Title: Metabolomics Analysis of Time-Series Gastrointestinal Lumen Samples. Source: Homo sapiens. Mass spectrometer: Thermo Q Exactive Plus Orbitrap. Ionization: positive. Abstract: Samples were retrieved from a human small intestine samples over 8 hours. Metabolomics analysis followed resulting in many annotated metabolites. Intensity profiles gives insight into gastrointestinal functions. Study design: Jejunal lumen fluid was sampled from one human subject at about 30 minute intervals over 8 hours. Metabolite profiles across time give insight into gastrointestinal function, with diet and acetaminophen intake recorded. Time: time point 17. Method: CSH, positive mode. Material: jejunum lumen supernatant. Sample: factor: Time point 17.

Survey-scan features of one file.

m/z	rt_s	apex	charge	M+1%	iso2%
661.5404	471	1.2e5	-	-	-
680.5697	471	1.1e5	-	-	-
679.5659	472	1.1e5	-	-	-
1010.7905	472	1.3e5	-	-	-
772.2766	473	2.2e5	1	79	76
214.0674	473	1.8e5	-	-	-
448.3519	473	1.4e5	-	-	-
214.1503	473	5.8e5	-	-	-
214.1095	473	2.7e5	-	-	-
198.1966	473	1.6e5	-	-	-
196.1808	473	1.6e5	-	-	-
140.0687	473	1.4e5	-	-	-
214.1418	473	1.1e5	-	-	-
142.1596	474	1.1e5	-	-	-
196.2216	474	1.1e5	-	-	-
140.9977	474	1.1e5	-	-	-
214.1165	474	2.1e5	-	-	-
196.1598	475	1.6e5	-	-	-
227.2073	475	1.2e5	-	-	-
366.3744	475	1.1e5	-	-	-
302.1414	475	1.1e5	-	-	-
181.1705	476	1.3e5	-	-	-
769.4527	476	1.6e5	1	57	-
140.9977	476	1.3e5	-	-	-
524.8454	476	1.2e5	-	-	-
159.0272	478	1.2e5	-	-	-
546.8330	478	1.2e5	-	-	-
198.1966	478	1.3e5	-	-	-
215.1058	478	1.2e5	-	-	-
321.2607	479	1.3e5	-	-	-
534.8745	480	2.3e5	-	-	-
138.0919	480	1.1e5	-	-	-
636.6316	480	2.1e5	1	40	-
624.6312	480	1.3e5	-	-	-
490.8716	480	1.2e5	-	-	-
646.6138	481	1.7e5	1	65	-
180.1026	481	1.3e5	-	-	-
284.9113	481	1.2e5	-	-	-
214.0360	482	5.9e5	-	-	-
214.1503	482	5.7e5	-	-	-
214.0606	482	1.2e5	-	-	-
214.1129	483	2.4e5	-	-	-
359.3282	483	1.2e5	-	-	-
297.2631	484	1.6e5	-	-	-
397.3802	484	1.7e5	-	-	-
422.3281	484	1.4e5	-	-	-
210.0592	484	1.3e5	-	-	-
346.8823	484	1.2e5	-	-	-
198.1775	484	3.1e5	-	-	-
196.1808	484	1.7e5	-	-	-
131.1634	485	7.7e5	-	-	-
198.1968	485	1.4e5	-	-	-
618.6206	485	1.4e5	-	-	-
196.1195	485	1.1e5	-	-	-
658.6137	485	7.7e5	1	48	15
636.6317	485	4.3e5	1	52	8
626.3508	485	1.4e5	-	-	-
214.1163	485	1.2e5	-	-	-
214.0645	486	1.7e5	-	-	-
167.1549	486	1.5e5	-	-	-
159.0272	486	1.2e5	-	-	-
214.0320	487	7.2e5	-	-	-
906.2634	487	3.6e5	1	68	78
214.0680	487	1.8e5	-	-	-
196.1621	487	1.4e5	-	-	-
142.9967	487	2.8e5	-	-	-
933.2732	488	1.2e5	-	-	-
649.5191	490	1.5e5	1	31	-
214.0363	490	6.0e5	-	-	-
140.9977	490	1.1e5	-	-	-
369.3523	491	1.3e5	-	-	-
178.1345	491	1.1e5	-	-	-
227.9562	491	1.1e5	-	-	-
284.9114	492	1.3e5	-	-	-
140.0687	492	1.2e5	-	-	-
354.8961	492	1.5e5	-	-	-
220.1682	493	1.1e5	-	-	-
469.3306	494	1.3e5	1	25	-
682.8085	494	1.1e5	-	-	-
214.1129	494	2.4e5	-	-	-
140.1269	494	1.3e5	-	-	-
196.1807	495	1.6e5	-	-	-
214.0613	495	1.4e5	-	-	-
198.1967	495	1.3e5	-	-	-
140.9977	495	1.1e5	-	-	-
214.1096	495	2.4e5	-	-	-
214.1061	495	4.5e5	-	-	-
214.0347	496	7.1e5	-	-	-
456.8578	496	1.2e5	-	-	-
647.5611	497	5.5e5	1	50	-
142.0043	497	3.8e5	-	-	-
663.5354	497	1.6e5	-	-	-
291.2442	497	1.3e5	-	-	-
466.8869	498	2.0e5	-	-	-
196.1808	498	1.7e5	-	-	-
319.2450	499	1.1e5	-	-	-
490.8712	499	1.3e5	-	-	-
198.1965	500	1.4e5	-	-	-
220.0519	500	1.6e5	-	-	-
200.1928	501	1.8e5	-	-	-
214.1161	501	1.7e5	-	-	-
214.0624	501	1.1e5	-	-	-
158.0200	501	1.1e5	-	-	-
672.6295	503	6.6e5	-	-	-
805.5522	503	1.2e5	-	-	-
198.1775	503	2.7e5	-	-	-
142.1596	503	1.2e5	-	-	-
198.1967	504	1.5e5	-	-	-
650.6473	505	3.0e5	1	47	-
673.6326	505	3.0e5	-	-	-
213.2285	505	1.8e5	-	-	-
214.9574	505	1.7e5	-	-	-
209.2021	505	1.3e5	-	-	-
142.0043	505	3.6e5	-	-	-
214.0332	506	7.1e5	-	-	-
210.0592	506	1.6e5	-	-	-
846.2957	506	1.3e5	1	76	42
140.9978	506	1.1e5	-	-	-
214.1449	506	5.8e5	-	-	-
215.1058	506	1.2e5	-	-	-
196.1808	508	1.7e5	-	-	-
198.1965	508	1.4e5	-	-	-
346.8821	508	1.2e5	-	-	-
321.2607	509	1.2e5	-	-	-
128.9540	509	1.1e5	-	-	-
913.7495	510	1.9e5	1	28	-
159.0272	510	1.2e5	-	-	-
183.1946	510	1.1e5	-	-	-
536.4395	510	1.5e5	-	-	-
197.1682	510	1.2e5	-	-	-
885.7186	511	1.2e5	1	76	-
385.3806	511	1.4e5	-	-	-
214.0678	511	1.3e5	-	-	-
214.1448	512	5.7e5	-	-	-
366.3744	514	1.3e5	-	-	-
140.9977	514	1.2e5	-	-	-
209.2020	514	1.6e5	-	-	-
304.2623	514	1.6e5	-	-	-
478.8455	514	1.5e5	-	-	-
981.2819	515	2.0e5	-	-	-
196.1621	515	1.8e5	-	-	-
214.1095	516	2.9e5	-	-	-
980.2829	516	2.8e5	-	-	-
982.2815	516	1.6e5	1	67	-
198.1776	516	3.2e5	-	-	-
142.0043	517	3.9e5	-	-	-
214.0645	517	1.8e5	-	-	-
354.8960	517	1.4e5	-	-	-
198.1967	517	1.4e5	-	-	-
158.0200	520	1.3e5	-	-	-
241.2231	520	1.2e5	-	-	-
214.1096	520	2.8e5	-	-	-
214.0679	520	2.5e5	-	-	-
140.9977	520	1.3e5	-	-	-
159.0272	520	1.3e5	-	-	-
359.3282	520	1.1e5	-	-	-
139.1235	521	7.2e5	-	-	-
602.8614	522	1.4e5	-	-	-
140.0688	522	1.5e5	-	-	-
492.8860	522	1.1e5	-	-	-
214.1172	523	1.7e5	-	-	-
744.8539	523	1.3e5	-	-	-
142.0043	523	3.5e5	-	-	-
214.0646	524	1.8e5	-	-	-
198.1775	524	2.9e5	-	-	-
352.2473	524	1.8e5	-	-	-
302.1417	524	1.3e5	-	-	-
220.1681	524	1.2e5	-	-	-
401.3754	524	1.1e5	-	-	-
142.9967	525	3.0e5	-	-	-
321.2608	526	1.2e5	-	-	-
214.1481	526	7.5e5	-	-	-
198.1968	526	1.4e5	-	-	-
215.1058	526	1.3e5	-	-	-
462.8749	526	1.1e5	-	-	-
195.1865	526	1.5e5	-	-	-
196.2222	527	1.1e5	-	-	-
180.1027	527	1.3e5	-	-	-
588.8216	528	1.2e5	-	-	-
159.0272	528	1.4e5	-	-	-
217.1055	529	2.7e5	-	-	-
214.9576	529	1.9e5	-	-	-
213.2288	529	1.9e5	-	-	-
532.8596	529	1.1e5	-	-	-
214.0320	529	7.3e5	-	-	-
214.1454	530	6.5e5	-	-	-
626.3511	530	1.6e5	1	27	-
385.3806	531	1.7e5	-	-	-
198.1967	531	1.3e5	-	-	-
196.1598	531	1.6e5	-	-	-
214.1493	533	7.4e5	-	-	-
214.1062	533	4.8e5	-	-	-
198.1775	533	2.9e5	-	-	-
214.0294	533	3.6e5	-	-	-
196.1807	533	1.5e5	-	-	-
158.0352	533	1.3e5	-	-	-
142.9967	533	2.5e5	-	-	-
196.1621	533	1.1e5	-	-	-
214.0342	535	7.1e5	-	-	-
920.3144	535	1.1e5	1	85	-
